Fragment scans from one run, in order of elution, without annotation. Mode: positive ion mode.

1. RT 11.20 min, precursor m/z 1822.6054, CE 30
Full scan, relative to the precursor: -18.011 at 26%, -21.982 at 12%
81.0699|7 97.4156|6 135.6606|6 304.1898|10 304.2333|11 695.0438|6 884.7777|6 909.7845|58 910.7915|65 935.8040|100 936.8071|96 961.8123|20 962.8160|33 1246.5675|6

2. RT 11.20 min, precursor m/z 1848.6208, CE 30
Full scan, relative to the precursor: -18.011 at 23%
141.1305|8 304.2289|22 822.6104|8 909.7781|34 910.7824|31 935.8015|100 936.8085|89 961.8213|84 962.8248|82 987.8231|10 988.8360|13 1155.5405|7 1159.4819|7 1369.4657|7

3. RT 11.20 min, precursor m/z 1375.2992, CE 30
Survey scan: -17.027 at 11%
304.2056|100 304.2392|20 367.3369|28 369.3512|22 711.0621|35 741.5857|25 1272.3434|22

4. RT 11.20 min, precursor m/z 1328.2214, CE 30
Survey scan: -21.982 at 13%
304.2174|39 307.2612|9 330.8879|7 364.7039|8 675.6036|100 753.9357|7 901.7785|8

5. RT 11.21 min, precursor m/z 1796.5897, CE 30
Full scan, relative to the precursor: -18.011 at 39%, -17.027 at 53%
87.0288|10 91.2635|10 107.0918|10 141.6953|12 203.5957|11 304.2173|57 523.6758|10 883.7653|14 884.7678|19 909.5795|10 909.7814|100 910.7939|95 935.8059|69 936.8055|92

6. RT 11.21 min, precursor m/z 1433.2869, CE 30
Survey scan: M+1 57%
80.9566|20 89.9038|19 140.8142|19 183.2274|18 304.2086|100 584.1356|20 710.8176|23 727.6337|97 728.6338|97 1201.6835|21 1219.4912|21

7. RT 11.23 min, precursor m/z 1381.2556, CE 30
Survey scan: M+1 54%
100.0637|11 211.9187|10 212.2108|11 271.2271|11 304.2185|70 361.3070|15 727.6413|96 728.6385|100 903.8754|13

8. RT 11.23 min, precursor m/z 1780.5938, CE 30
304.1944|21 304.2340|12 440.7562|7 566.4468|7 629.5661|8 651.5264|9 841.7604|13 842.7618|11 867.7660|34 868.7759|32 935.8024|72 936.8078|100 961.8170|81 962.8257|72

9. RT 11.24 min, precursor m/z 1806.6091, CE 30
102.8037|5 304.1993|31 376.6522|6 707.9662|7 713.7974|9 867.7769|24 868.7792|36 898.4702|6 936.8094|7 961.8215|100 962.8240|99 987.8304|36 988.8287|32

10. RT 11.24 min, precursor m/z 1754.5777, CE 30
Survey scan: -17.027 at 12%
304.1981|28 431.4049|6 713.7177|6 841.7493|23 842.7632|19 867.7748|17 868.7771|24 909.7784|23 910.7804|21 935.8034|85 936.8083|100 957.8144|6 961.8126|31 962.8129|22

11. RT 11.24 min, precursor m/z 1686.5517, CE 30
70.2417|7 152.6971|8 184.0689|8 304.2100|43 521.3807|8 710.8481|15 841.7662|72 842.7627|51 867.7808|84 868.7798|100

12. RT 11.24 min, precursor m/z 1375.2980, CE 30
181.2048|19 304.2244|100 367.3385|20 461.2432|19 713.9296|29 762.9695|18

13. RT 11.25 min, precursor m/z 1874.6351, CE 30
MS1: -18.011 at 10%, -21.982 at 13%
80.0956|7 97.6198|7 138.4798|7 142.4610|7 244.4875|7 304.2102|40 710.8766|13 935.8028|72 936.8035|69 961.8221|93 962.8210|100 988.8360|13 1693.3942|8

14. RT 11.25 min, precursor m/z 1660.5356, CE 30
136.1374|8 304.2098|56 412.9525|8 468.5037|8 718.3439|9 815.7437|18 816.7421|11 841.7623|100 842.7661|98 867.7728|17 868.7767|34 957.0255|9 1115.0183|9 1234.6880|10

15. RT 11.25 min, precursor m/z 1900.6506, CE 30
92.4850|10 98.5066|10 113.5090|10 117.8408|9 221.4208|11 304.2085|66 584.4888|12 713.7279|14 782.2874|12 935.8014|13 961.8234|88 962.8212|100 987.8309|13 988.8284|22

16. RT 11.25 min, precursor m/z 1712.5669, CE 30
78.1903|4 85.0092|5 118.0503|5 130.1761|4 186.6700|5 304.1755|5 304.2154|25 335.1752|5 384.8112|5 413.5108|5 867.7748|85 868.7823|100 894.7964|6

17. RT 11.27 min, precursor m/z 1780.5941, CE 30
83.0855|7 95.0857|7 304.1943|15 378.4449|5 677.5488|10 841.7537|18 842.7553|9 867.7692|25 868.7737|22 935.8005|60 936.8065|53 961.8199|95 962.8208|100 988.8352|6

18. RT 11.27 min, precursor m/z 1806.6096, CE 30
83.0856|7 113.4836|5 199.7423|5 274.9091|6 304.2233|30 593.2043|5 713.7983|7 867.7724|28 868.7812|37 961.8163|100 962.8208|93 987.8297|32 988.8422|35 1184.6080|6

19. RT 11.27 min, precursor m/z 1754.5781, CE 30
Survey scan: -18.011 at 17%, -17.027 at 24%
95.0856|7 284.0681|9 304.2088|35 305.8997|7 537.5999|7 841.7627|22 842.7553|13 868.7796|8 909.7885|8 910.7770|9 935.7990|88 936.8093|100 961.8112|32 962.8206|46

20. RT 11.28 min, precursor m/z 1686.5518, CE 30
111.8588|3 122.7475|3 150.6111|3 304.2245|13 449.1927|3 516.9943|4 532.7379|3 841.7629|68 842.7649|66 867.6009|6 867.7768|100 868.7812|93 1164.7007|3 1214.1147|3

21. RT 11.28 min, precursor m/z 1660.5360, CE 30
115.7715|10 141.4073|9 198.4176|10 207.4067|10 208.1279|9 219.1519|10 232.0245|10 304.2264|40 781.6894|10 815.7424|12 841.7554|89 842.7681|100 867.7775|47 868.7755|23

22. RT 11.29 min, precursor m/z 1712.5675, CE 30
81.4012|6 125.6441|7 172.5137|6 179.3540|7 304.2135|29 710.9453|8 711.6802|9 842.7623|7 867.7782|97 868.7803|100 894.7825|11 1122.9631|8 1391.2360|9

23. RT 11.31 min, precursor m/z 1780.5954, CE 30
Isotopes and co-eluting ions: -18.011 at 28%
145.2282|6 178.5409|7 183.6520|7 189.8252|9 304.2033|36 710.8761|10 841.7582|12 842.7510|9 867.7778|11 935.8065|15 936.7937|33 961.8191|75 962.8209|100 1200.5975|8

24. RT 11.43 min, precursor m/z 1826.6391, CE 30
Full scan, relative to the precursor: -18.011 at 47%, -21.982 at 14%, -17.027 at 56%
104.3672|6 109.9119|6 114.6755|6 276.8032|7 304.2161|34 539.0081|8 710.9385|10 911.8030|60 912.8066|58 937.8229|100 938.8163|78 954.9341|7 963.8469|12 964.8402|13

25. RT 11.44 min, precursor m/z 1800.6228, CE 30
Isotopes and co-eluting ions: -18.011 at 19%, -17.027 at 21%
83.0856|3 304.2031|18 605.5527|3 606.5543|4 627.5358|4 713.9714|4 885.7822|13 886.7866|13 911.6072|4 911.8043|100 912.6151|3 912.8083|93 937.8202|40 938.8229|39

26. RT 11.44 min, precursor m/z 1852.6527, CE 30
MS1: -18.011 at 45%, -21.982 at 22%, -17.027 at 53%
83.0853|6 304.2212|18 576.4631|6 710.9458|6 888.0857|6 911.8046|32 912.8016|29 937.8187|97 938.8212|100 947.5013|7 963.8344|61 964.8371|51 1017.6482|6 1017.9323|6

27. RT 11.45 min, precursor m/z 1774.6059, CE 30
74.9567|5 81.0700|6 91.2075|5 109.1006|5 123.2174|7 137.9182|5 162.0358|6 304.2062|36 601.5076|7 713.8604|8 885.7931|48 886.7856|52 911.8031|94 912.8055|100

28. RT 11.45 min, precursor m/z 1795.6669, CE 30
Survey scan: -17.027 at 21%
71.0857|12 81.0698|26 83.0855|12 85.1012|16 95.0853|27 109.1009|29 304.2024|39 579.5327|47 605.5471|100 606.5558|60 607.5624|38 633.5823|47 634.5825|14 713.8940|14

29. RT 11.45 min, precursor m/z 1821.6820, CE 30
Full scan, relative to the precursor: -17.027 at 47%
81.0699|39 83.0856|18 95.0853|43 97.1010|31 109.1015|17 304.2228|45 577.5252|15 605.5513|100 606.5516|50 607.5670|18 631.5623|39 632.5696|18 633.5826|60 634.5819|34

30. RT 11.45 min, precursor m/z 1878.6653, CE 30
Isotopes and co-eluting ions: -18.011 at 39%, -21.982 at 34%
70.4015|6 81.0698|8 171.5179|6 298.8531|6 304.2106|27 520.6528|6 710.9955|10 937.8215|54 938.8264|55 957.5787|6 963.8350|100 964.8354|98 989.8372|34 990.8346|30

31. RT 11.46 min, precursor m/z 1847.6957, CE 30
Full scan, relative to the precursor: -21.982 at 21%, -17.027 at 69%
81.0700|27 95.0853|57 304.2001|99 603.5335|25 605.5491|100 606.5615|24 607.5612|23 631.5611|67 632.5768|23 633.5788|73 634.5831|29 659.5931|30 660.5966|28 713.8051|26

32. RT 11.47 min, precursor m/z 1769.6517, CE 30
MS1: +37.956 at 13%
71.0857|41 81.0699|18 85.1015|23 95.0856|45 97.1012|20 109.1015|20 304.1935|33 304.2336|22 579.5323|100 580.5358|48 605.5524|85 606.5507|49 607.5661|88 608.5689|45

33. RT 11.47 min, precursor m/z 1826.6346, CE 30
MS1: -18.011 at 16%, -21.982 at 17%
81.0700|6 83.0855|5 95.0856|7 109.1013|5 304.2014|7 605.5497|6 627.5283|8 655.5679|5 911.8042|61 912.8069|67 937.8196|100 938.8215|98 963.8381|14 964.8369|19

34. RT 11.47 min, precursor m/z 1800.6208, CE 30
81.0699|2 95.0852|3 97.1015|2 101.3073|3 304.1943|5 605.5460|6 627.5296|9 628.5353|5 885.7970|10 886.7831|8 911.8036|100 912.8060|90 937.8188|28 938.8215|29

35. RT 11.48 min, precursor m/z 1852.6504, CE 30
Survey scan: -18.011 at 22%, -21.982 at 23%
81.0698|8 95.0853|7 109.1007|7 304.2192|20 633.5810|5 655.5618|7 911.8077|39 912.8042|34 937.8180|87 938.8218|82 963.8357|81 964.8378|100 989.8378|6 990.8425|8

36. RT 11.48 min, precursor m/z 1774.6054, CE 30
73.0930|3 81.0698|4 95.0859|4 109.1017|4 304.1923|14 608.5678|4 627.5300|14 629.5419|3 713.8083|4 885.7882|62 886.7888|49 911.8033|84 912.8059|100 1340.2402|3

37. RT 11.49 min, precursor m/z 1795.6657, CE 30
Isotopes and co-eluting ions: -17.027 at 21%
71.0856|19 81.0698|20 83.0855|16 85.1011|18 95.0856|30 109.1013|22 304.2104|30 579.5334|25 580.5356|16 605.5511|100 606.5536|52 607.5629|46 608.5695|26 633.5814|30

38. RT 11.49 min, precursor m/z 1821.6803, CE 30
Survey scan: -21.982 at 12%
81.0698|13 95.0856|37 97.1012|16 137.1329|12 304.1970|39 577.5183|13 605.5504|100 606.5548|44 607.5641|49 608.5652|11 631.5620|51 633.5765|64 634.5826|22 710.9989|13

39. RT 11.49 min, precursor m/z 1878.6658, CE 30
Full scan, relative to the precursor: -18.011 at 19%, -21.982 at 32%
77.4317|9 225.4471|9 304.2255|37 516.3211|10 619.3949|9 911.7998|14 912.8007|17 937.8235|56 938.8189|72 963.8334|96 964.8331|96 989.8527|96 990.8535|100 1278.9186|11

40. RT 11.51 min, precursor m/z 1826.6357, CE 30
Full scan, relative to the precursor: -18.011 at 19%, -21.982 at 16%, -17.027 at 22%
90.3990|3 304.2282|16 402.3013|4 515.3483|4 627.5165|5 628.5356|4 886.7807|4 911.6356|4 911.8055|66 912.8038|63 937.8183|99 938.8241|100 963.8191|21 964.8389|23

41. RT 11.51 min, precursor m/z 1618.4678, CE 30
77.3153|17 90.8747|16 256.5176|17 304.1930|37 304.2336|34 317.3073|18 353.7271|17 710.9456|21 911.8044|61 912.8032|100 1380.0793|18

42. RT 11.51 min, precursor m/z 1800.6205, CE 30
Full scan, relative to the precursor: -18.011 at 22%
95.0855|4 101.4189|3 304.2048|17 605.5511|4 627.5295|4 713.8599|4 885.7919|7 886.7932|4 911.8045|100 912.6110|3 912.8073|85 937.8156|20 938.8247|28 1405.5493|3

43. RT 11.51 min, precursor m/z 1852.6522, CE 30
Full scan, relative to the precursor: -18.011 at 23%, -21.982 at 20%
82.2057|7 92.5305|7 93.9320|7 304.2234|21 434.9012|7 467.3788|8 911.7947|38 912.8203|47 937.8199|65 938.8287|66 963.8304|94 964.8367|100 989.8446|11 990.8391|13

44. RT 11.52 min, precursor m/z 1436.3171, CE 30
141.0628|10 304.2086|48 307.0011|10 361.3082|100 362.3134|34 396.2662|10 485.7414|9 495.3897|11 571.6954|10 682.5193|11 710.8637|11 1154.8348|11 1282.7063|10

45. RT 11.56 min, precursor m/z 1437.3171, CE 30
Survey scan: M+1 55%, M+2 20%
81.0690|5 95.0855|2 109.1012|1 147.1168|4 161.1321|2 304.2101|4 361.3076|27 362.3105|8 369.3513|3 729.6523|97 729.7786|1 729.8057|2 730.6557|100 730.7855|2

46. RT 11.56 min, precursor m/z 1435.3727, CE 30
119.0365|16 304.2252|57 369.3524|66 370.3527|100 371.3578|30 378.9175|15 513.3146|17 587.2690|15 639.3166|15 657.3829|16 710.8941|22 759.0143|15

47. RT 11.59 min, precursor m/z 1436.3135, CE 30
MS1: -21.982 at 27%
81.0690|4 304.2070|3 361.3081|17 362.3094|5 369.3524|2 729.6522|100 729.7686|2 730.6553|99

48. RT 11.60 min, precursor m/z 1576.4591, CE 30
177.9356|13 276.4485|15 293.3282|13 304.2029|70 553.5104|13 710.8508|16 869.7965|100

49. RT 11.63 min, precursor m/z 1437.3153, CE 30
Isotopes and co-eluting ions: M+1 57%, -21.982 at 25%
81.0691|4 95.0857|1 161.1326|1 304.2081|4 361.3069|16 362.3115|5 369.3502|3 729.6517|100 730.6550|96 730.7803|2

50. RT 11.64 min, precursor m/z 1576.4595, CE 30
81.6979|19 86.7568|19 100.3773|19 108.2308|19 110.1981|18 124.4281|21 167.3600|21 304.2273|77 712.7109|37 869.7885|88 870.7876|100

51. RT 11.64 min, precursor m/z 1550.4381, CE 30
152.8428|9 193.7434|9 304.2108|42 414.1473|10 445.7470|9 710.9308|12 843.7810|100

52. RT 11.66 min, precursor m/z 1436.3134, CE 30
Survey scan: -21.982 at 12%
81.0693|4 81.0740|1 190.8786|1 304.2185|7 361.3075|14 362.3127|3 590.2981|1 646.8494|1 729.6526|100 729.7812|2 729.8050|2 730.6551|99 730.7816|2 1240.3463|1

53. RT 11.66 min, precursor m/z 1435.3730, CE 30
80.0943|17 81.0606|16 147.1168|17 304.2044|87 369.3507|66 370.3548|100 371.3592|76 475.0038|17 572.5487|18 649.4625|22 1063.0160|18

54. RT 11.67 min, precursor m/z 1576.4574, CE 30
97.4608|9 143.6306|10 229.1668|10 304.1927|23 304.2325|19 435.4117|10 659.6545|11 710.9827|11 869.7847|79 870.7894|100 1261.3431|10

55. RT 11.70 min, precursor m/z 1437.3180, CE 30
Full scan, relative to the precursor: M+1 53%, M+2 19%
81.0695|2 168.0915|3 304.2020|13 361.3079|14 362.3088|3 630.3820|3 716.0849|3 729.6512|100 730.6548|86 969.2692|2 1193.1930|3

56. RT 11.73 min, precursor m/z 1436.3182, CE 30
297.3392|4 304.1981|13 304.2318|5 315.3506|5 343.1400|5 361.3085|26 729.6524|100 730.6550|87 853.5294|5 1329.9321|6

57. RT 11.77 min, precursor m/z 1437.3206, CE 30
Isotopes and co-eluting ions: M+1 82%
108.1026|18 304.2069|100 336.0275|17 354.2156|17 636.7521|19 729.6475|93 730.6519|73 756.9763|19 1169.8507|19

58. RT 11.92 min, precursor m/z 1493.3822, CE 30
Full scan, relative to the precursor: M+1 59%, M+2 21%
173.0336|12 196.1453|13 281.8445|13 304.2165|75 642.1197|13 710.9890|17 757.6851|100 758.6846|89 1124.3817|13 1149.2396|14

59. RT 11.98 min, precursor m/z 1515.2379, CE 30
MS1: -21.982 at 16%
71.1410|12 83.2858|12 89.8883|12 95.0855|48 102.7819|16 109.1011|17 135.1170|20 197.0805|100 304.1940|44 304.2336|26 352.9575|13 603.5333|15 652.3264|14 712.0604|15

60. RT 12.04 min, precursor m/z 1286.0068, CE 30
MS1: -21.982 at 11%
101.9589|1 142.8833|4 202.8550|1 296.1302|1 304.1989|3 304.2363|1 438.8862|1 596.4649|1 863.3289|1 917.4922|1 917.6622|55 1286.0060|100

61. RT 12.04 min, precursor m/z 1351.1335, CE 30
70.0755|2 88.1121|100 89.1153|7 190.1417|1 280.9164|2 304.2158|8 640.3123|2 710.9326|2

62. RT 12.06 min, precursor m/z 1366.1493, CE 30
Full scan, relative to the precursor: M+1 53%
85.1009|4 102.1279|100 103.1310|6 304.1943|12 440.3511|3 931.3600|4 1035.8030|4 1140.6528|5

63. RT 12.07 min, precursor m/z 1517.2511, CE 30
107.0853|15 108.2292|16 131.7944|17 197.0805|100 254.3163|16 304.1927|39 338.8404|16 428.9492|16 478.0095|16 605.5519|22 675.3172|17 711.1191|29 838.7584|17 896.3161|18

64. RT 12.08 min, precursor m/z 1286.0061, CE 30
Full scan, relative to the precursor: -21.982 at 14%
142.8202|2 142.8844|3 248.2162|2 304.2043|10 378.0087|2 400.7436|2 603.1909|2 917.6636|48 1286.0045|100

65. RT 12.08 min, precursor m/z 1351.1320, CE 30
88.1122|100 216.8984|8 263.0587|8 304.2181|39 598.0981|9 711.2642|8

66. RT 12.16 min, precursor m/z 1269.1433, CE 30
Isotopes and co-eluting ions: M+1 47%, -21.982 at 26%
137.8310|5 170.8600|5 186.2228|5 216.1630|5 302.6918|6 304.2210|21 551.2135|6 710.9839|9 829.8049|6 1269.1372|100

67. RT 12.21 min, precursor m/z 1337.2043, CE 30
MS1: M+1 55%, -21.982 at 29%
116.1581|2 206.8123|2 304.2127|9 493.3878|2 523.0731|2 710.9749|2 720.5277|2 894.2357|2 1337.2052|100

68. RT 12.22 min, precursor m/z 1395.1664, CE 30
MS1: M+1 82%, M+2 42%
80.9479|100 117.0811|5 122.1624|5 186.1126|5 267.1247|4 304.2261|10 711.1022|5 1213.9039|5

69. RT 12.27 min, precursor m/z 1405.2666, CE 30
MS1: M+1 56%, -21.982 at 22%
84.1161|3 304.2039|17 361.9047|3 457.5473|4 1405.2736|100

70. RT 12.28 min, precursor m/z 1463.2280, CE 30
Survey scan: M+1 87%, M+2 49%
80.9479|100 104.8947|5 304.1870|9 304.2279|12 320.1249|4 935.7645|5

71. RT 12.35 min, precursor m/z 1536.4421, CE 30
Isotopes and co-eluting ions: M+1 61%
81.0700|100 93.0700|31 95.0855|58 105.0701|13 107.0853|37 109.1011|46 121.1012|18 123.1175|11 135.1163|18 147.1169|12 149.1323|14 159.1160|13 203.1797|11 304.2269|29

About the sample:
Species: Homo sapiens
Instrument: Thermo Q Exactive HF hybrid Orbitrap
Run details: material: iPSC-derived cardiomyocytes; treatment: fatty acid supplementation; genotype: HADHA mutant; method: reversed phase C18, positive mode; mass range: highmz; time: 12 days
Study: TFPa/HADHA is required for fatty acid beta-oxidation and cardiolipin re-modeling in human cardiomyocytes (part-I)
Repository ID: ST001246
